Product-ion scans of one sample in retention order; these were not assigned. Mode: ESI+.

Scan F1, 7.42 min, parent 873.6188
mass_to_charge=315.1646 | rel=429; mass_to_charge=329.1746 | rel=345; mass_to_charge=441.2976 | rel=9999; mass_to_charge=442.2994 | rel=2495; mass_to_charge=443.3031 | rel=709; mass_to_charge=455.3135 | rel=9276; mass_to_charge=456.3186 | rel=2397; mass_to_charge=457.3134 | rel=723

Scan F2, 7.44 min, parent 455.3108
mass_to_charge=109.1001 | rel=597; mass_to_charge=170.9980 | rel=1015; mass_to_charge=174.1548 | rel=835; mass_to_charge=197.1861 | rel=716; mass_to_charge=286.1855 | rel=657; mass_to_charge=297.2905 | rel=746; mass_to_charge=315.1526 | rel=2030; mass_to_charge=317.1638 | rel=507; mass_to_charge=329.2003 | rel=746; mass_to_charge=413.2599 | rel=716; mass_to_charge=428.3750 | rel=627; mass_to_charge=436.1541 | rel=1313; mass_to_charge=453.3723 | rel=1940; mass_to_charge=455.3125 | rel=9999

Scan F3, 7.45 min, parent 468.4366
mass_to_charge=116.0538 | rel=1507; mass_to_charge=172.1139 | rel=6259; mass_to_charge=210.0732 | rel=986; mass_to_charge=278.1026 | rel=870; mass_to_charge=286.0306 | rel=986; mass_to_charge=311.3010 | rel=3276; mass_to_charge=312.2842 | rel=986; mass_to_charge=315.1578 | rel=551; mass_to_charge=328.3289 | rel=2290; mass_to_charge=329.3282 | rel=666; mass_to_charge=330.3296 | rel=696; mass_to_charge=368.3575 | rel=9999; mass_to_charge=369.3547 | rel=1565; mass_to_charge=370.3706 | rel=840; mass_to_charge=376.3632 | rel=609; mass_to_charge=466.4129 | rel=522; mass_to_charge=468.4413 | rel=2695

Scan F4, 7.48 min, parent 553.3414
mass_to_charge=122.0954 | rel=712; mass_to_charge=260.1711 | rel=1399; mass_to_charge=286.1541 | rel=662; mass_to_charge=288.2064 | rel=534; mass_to_charge=298.3500 | rel=1374; mass_to_charge=299.3426 | rel=687; mass_to_charge=314.2310 | rel=712; mass_to_charge=393.1797 | rel=662; mass_to_charge=415.3235 | rel=483; mass_to_charge=440.9201 | rel=1018; mass_to_charge=441.2197 | rel=2824; mass_to_charge=442.2193 | rel=763; mass_to_charge=465.3688 | rel=509; mass_to_charge=494.9481 | rel=509; mass_to_charge=497.2786 | rel=9999; mass_to_charge=498.2807 | rel=3130; mass_to_charge=521.3847 | rel=611; mass_to_charge=550.6307 | rel=7099; mass_to_charge=551.2443 | rel=483; mass_to_charge=551.3802 | rel=662; mass_to_charge=551.4888 | rel=611; mass_to_charge=551.6262 | rel=2798

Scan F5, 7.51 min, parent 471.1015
mass_to_charge=116.0515 | rel=6069; mass_to_charge=117.0565 | rel=793; mass_to_charge=128.1412 | rel=931; mass_to_charge=172.1161 | rel=9999; mass_to_charge=184.1361 | rel=1345; mass_to_charge=261.1600 | rel=759; mass_to_charge=286.0532 | rel=965; mass_to_charge=288.1819 | rel=1241; mass_to_charge=294.0034 | rel=862; mass_to_charge=302.2909 | rel=828; mass_to_charge=309.0554 | rel=1103; mass_to_charge=311.2969 | rel=7035; mass_to_charge=312.2967 | rel=897; mass_to_charge=313.2944 | rel=1241; mass_to_charge=328.3256 | rel=2173; mass_to_charge=368.3528 | rel=9379; mass_to_charge=369.3502 | rel=3518; mass_to_charge=391.2993 | rel=1000; mass_to_charge=397.0066 | rel=1207; mass_to_charge=468.3993 | rel=2793; mass_to_charge=469.3761 | rel=1000; mass_to_charge=471.1067 | rel=862

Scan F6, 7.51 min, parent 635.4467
mass_to_charge=215.1297 | rel=659; mass_to_charge=226.9461 | rel=1048; mass_to_charge=236.2385 | rel=928; mass_to_charge=371.3482 | rel=659; mass_to_charge=381.2647 | rel=928; mass_to_charge=497.4478 | rel=688; mass_to_charge=509.3463 | rel=778; mass_to_charge=569.4566 | rel=569; mass_to_charge=633.4198 | rel=1197; mass_to_charge=635.4552 | rel=9999

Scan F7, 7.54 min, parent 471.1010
mass_to_charge=172.1149 | rel=9999; mass_to_charge=173.1148 | rel=864; mass_to_charge=177.1289 | rel=919; mass_to_charge=194.1552 | rel=752; mass_to_charge=197.9841 | rel=807; mass_to_charge=216.0976 | rel=752; mass_to_charge=258.2223 | rel=891; mass_to_charge=270.0311 | rel=891; mass_to_charge=286.0322 | rel=1031; mass_to_charge=311.2956 | rel=2145; mass_to_charge=312.3004 | rel=975; mass_to_charge=326.3113 | rel=835; mass_to_charge=328.3161 | rel=1838; mass_to_charge=356.2973 | rel=752; mass_to_charge=368.3553 | rel=4458; mass_to_charge=369.3513 | rel=1810; mass_to_charge=370.3489 | rel=752; mass_to_charge=412.3792 | rel=752; mass_to_charge=467.3655 | rel=752; mass_to_charge=468.4045 | rel=780; mass_to_charge=469.3965 | rel=1504; mass_to_charge=471.1071 | rel=1031

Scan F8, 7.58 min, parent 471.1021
mass_to_charge=97.0998 | rel=771; mass_to_charge=102.0993 | rel=771; mass_to_charge=116.0503 | rel=3628; mass_to_charge=123.1118 | rel=1057; mass_to_charge=172.1151 | rel=9999; mass_to_charge=174.1047 | rel=800; mass_to_charge=260.1671 | rel=1771; mass_to_charge=268.0339 | rel=857; mass_to_charge=270.0274 | rel=771; mass_to_charge=286.0356 | rel=1200; mass_to_charge=288.0358 | rel=1057; mass_to_charge=310.3114 | rel=886; mass_to_charge=311.2995 | rel=4199; mass_to_charge=312.2991 | rel=2571; mass_to_charge=328.3301 | rel=1971; mass_to_charge=329.1843 | rel=771; mass_to_charge=343.1967 | rel=914; mass_to_charge=368.3474 | rel=6655; mass_to_charge=369.3501 | rel=1343; mass_to_charge=370.3696 | rel=800; mass_to_charge=468.4271 | rel=1229; mass_to_charge=469.3666 | rel=829

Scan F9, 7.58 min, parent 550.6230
mass_to_charge=108.0840 | rel=9707; mass_to_charge=135.0058 | rel=5587; mass_to_charge=201.1083 | rel=6763; mass_to_charge=284.1522 | rel=6763; mass_to_charge=288.2390 | rel=9120; mass_to_charge=289.2030 | rel=8823; mass_to_charge=296.3467 | rel=9999; mass_to_charge=298.3522 | rel=7647; mass_to_charge=299.3388 | rel=7647; mass_to_charge=369.2014 | rel=5884; mass_to_charge=383.2459 | rel=6175; mass_to_charge=485.3805 | rel=8527; mass_to_charge=507.2047 | rel=5587; mass_to_charge=529.4941 | rel=7647; mass_to_charge=547.4062 | rel=4118

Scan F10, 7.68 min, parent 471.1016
mass_to_charge=116.0513 | rel=1247; mass_to_charge=123.1184 | rel=967; mass_to_charge=159.1173 | rel=560; mass_to_charge=172.1148 | rel=9999; mass_to_charge=173.1214 | rel=2213; mass_to_charge=174.1293 | rel=916; mass_to_charge=210.0729 | rel=560; mass_to_charge=267.2613 | rel=814; mass_to_charge=272.1919 | rel=763; mass_to_charge=281.1185 | rel=534; mass_to_charge=284.0222 | rel=611; mass_to_charge=286.0346 | rel=534; mass_to_charge=311.2868 | rel=3232; mass_to_charge=312.3032 | rel=1349; mass_to_charge=328.3136 | rel=1424; mass_to_charge=329.3335 | rel=662; mass_to_charge=368.3523 | rel=4426; mass_to_charge=369.3553 | rel=2137; mass_to_charge=416.3360 | rel=788; mass_to_charge=426.3846 | rel=840; mass_to_charge=468.4414 | rel=2315; mass_to_charge=469.3989 | rel=2239

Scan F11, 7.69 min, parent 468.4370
mass_to_charge=102.0909 | rel=1111; mass_to_charge=123.1184 | rel=1183; mass_to_charge=138.8765 | rel=932; mass_to_charge=141.1694 | rel=860; mass_to_charge=146.1272 | rel=896; mass_to_charge=170.9644 | rel=1003; mass_to_charge=172.1142 | rel=1720; mass_to_charge=232.9862 | rel=1362; mass_to_charge=286.0205 | rel=1039; mass_to_charge=305.1778 | rel=860; mass_to_charge=311.2899 | rel=9281; mass_to_charge=312.2933 | rel=2186; mass_to_charge=328.3277 | rel=2473; mass_to_charge=329.3219 | rel=1720; mass_to_charge=368.3487 | rel=9999; mass_to_charge=369.3615 | rel=825; mass_to_charge=370.3930 | rel=896; mass_to_charge=405.2645 | rel=968; mass_to_charge=412.3657 | rel=1111; mass_to_charge=427.1483 | rel=968; mass_to_charge=466.3717 | rel=1147; mass_to_charge=468.4389 | rel=2007

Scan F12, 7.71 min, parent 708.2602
mass_to_charge=279.1127 | rel=394; mass_to_charge=299.0224 | rel=1172; mass_to_charge=317.0381 | rel=369; mass_to_charge=333.0546 | rel=748; mass_to_charge=383.0804 | rel=1706; mass_to_charge=399.1081 | rel=328; mass_to_charge=415.1060 | rel=389; mass_to_charge=433.1156 | rel=1379; mass_to_charge=434.1321 | rel=439; mass_to_charge=461.0645 | rel=505; mass_to_charge=477.1636 | rel=338; mass_to_charge=595.1325 | rel=470; mass_to_charge=651.2040 | rel=1848; mass_to_charge=652.2155 | rel=621; mass_to_charge=653.2025 | rel=515; mass_to_charge=667.2372 | rel=9999; mass_to_charge=668.2394 | rel=2968; mass_to_charge=668.7408 | rel=359; mass_to_charge=669.2322 | rel=5746; mass_to_charge=670.2401 | rel=1318; mass_to_charge=671.2138 | rel=748; mass_to_charge=685.2521 | rel=707

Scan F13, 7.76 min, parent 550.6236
mass_to_charge=235.1804 | rel=3017; mass_to_charge=255.2387 | rel=2830; mass_to_charge=260.1685 | rel=2736; mass_to_charge=263.1919 | rel=2546; mass_to_charge=286.1712 | rel=2074; mass_to_charge=288.1946 | rel=3017; mass_to_charge=289.2477 | rel=1980; mass_to_charge=298.3520 | rel=5471; mass_to_charge=306.3257 | rel=2546; mass_to_charge=313.1844 | rel=9999; mass_to_charge=314.1734 | rel=1980; mass_to_charge=321.2516 | rel=1886; mass_to_charge=329.2523 | rel=2358; mass_to_charge=332.0225 | rel=2452; mass_to_charge=379.1747 | rel=2168; mass_to_charge=526.3724 | rel=1791; mass_to_charge=527.3819 | rel=2923; mass_to_charge=548.3578 | rel=2736

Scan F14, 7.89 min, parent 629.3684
mass_to_charge=109.0466 | rel=1108; mass_to_charge=265.9499 | rel=540; mass_to_charge=357.1383 | rel=881; mass_to_charge=386.8843 | rel=540; mass_to_charge=590.4523 | rel=654; mass_to_charge=627.5711 | rel=881; mass_to_charge=629.3705 | rel=9999

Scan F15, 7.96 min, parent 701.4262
mass_to_charge=178.9403 | rel=984; mass_to_charge=216.9190 | rel=984; mass_to_charge=223.0546 | rel=1339; mass_to_charge=226.9485 | rel=1771; mass_to_charge=257.1375 | rel=906; mass_to_charge=258.1402 | rel=748; mass_to_charge=280.2547 | rel=748; mass_to_charge=362.9210 | rel=1023; mass_to_charge=511.2756 | rel=1023; mass_to_charge=631.5400 | rel=866; mass_to_charge=697.4745 | rel=787; mass_to_charge=699.6309 | rel=748; mass_to_charge=701.4349 | rel=9999

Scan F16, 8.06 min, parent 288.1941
mass_to_charge=49.0270 | rel=537; mass_to_charge=132.0790 | rel=328; mass_to_charge=146.0579 | rel=1059; mass_to_charge=147.0644 | rel=2284; mass_to_charge=148.0652 | rel=313; mass_to_charge=159.0665 | rel=1507; mass_to_charge=174.0508 | rel=373; mass_to_charge=175.0601 | rel=4746; mass_to_charge=176.0689 | rel=865; mass_to_charge=184.1410 | rel=283; mass_to_charge=186.0535 | rel=4790; mass_to_charge=187.0554 | rel=776; mass_to_charge=188.0627 | rel=2193; mass_to_charge=189.0691 | rel=433; mass_to_charge=197.0931 | rel=388; mass_to_charge=198.0856 | rel=463; mass_to_charge=200.0632 | rel=403; mass_to_charge=203.0888 | rel=403; mass_to_charge=212.1038 | rel=388; mass_to_charge=214.0782 | rel=567; mass_to_charge=286.1751 | rel=9911; mass_to_charge=288.1910 | rel=9999

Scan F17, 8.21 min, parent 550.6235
mass_to_charge=159.1084 | rel=757; mass_to_charge=235.1109 | rel=631; mass_to_charge=270.1856 | rel=883; mass_to_charge=296.3441 | rel=631; mass_to_charge=298.3383 | rel=1609; mass_to_charge=299.3583 | rel=851; mass_to_charge=365.1066 | rel=1072; mass_to_charge=368.1945 | rel=662; mass_to_charge=379.1761 | rel=505; mass_to_charge=452.4208 | rel=883; mass_to_charge=507.3966 | rel=788; mass_to_charge=511.3862 | rel=1230; mass_to_charge=528.3900 | rel=788; mass_to_charge=547.4545 | rel=473; mass_to_charge=550.6198 | rel=9999

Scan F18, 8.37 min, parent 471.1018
mass_to_charge=82.0791 | rel=997; mass_to_charge=102.0901 | rel=1027; mass_to_charge=172.1154 | rel=3813; mass_to_charge=173.1226 | rel=616; mass_to_charge=174.1137 | rel=557; mass_to_charge=184.1665 | rel=821; mass_to_charge=253.1877 | rel=586; mass_to_charge=288.0345 | rel=557; mass_to_charge=306.2945 | rel=645; mass_to_charge=311.2976 | rel=4692; mass_to_charge=312.3073 | rel=2727; mass_to_charge=313.3091 | rel=1173; mass_to_charge=328.3440 | rel=469; mass_to_charge=368.3535 | rel=9999; mass_to_charge=369.3527 | rel=3755; mass_to_charge=395.1808 | rel=704; mass_to_charge=412.3946 | rel=762; mass_to_charge=453.4167 | rel=704; mass_to_charge=468.4558 | rel=2024; mass_to_charge=469.4567 | rel=1759; mass_to_charge=471.1085 | rel=939

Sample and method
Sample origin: Pseudomonas aeruginosa
MS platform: microTOF LC
Study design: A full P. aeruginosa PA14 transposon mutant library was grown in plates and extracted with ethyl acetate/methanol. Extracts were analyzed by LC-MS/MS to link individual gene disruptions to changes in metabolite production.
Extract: ethyl acetate/methanol
Genotype: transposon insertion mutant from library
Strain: PA14
Data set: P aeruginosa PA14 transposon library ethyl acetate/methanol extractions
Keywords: proteomics
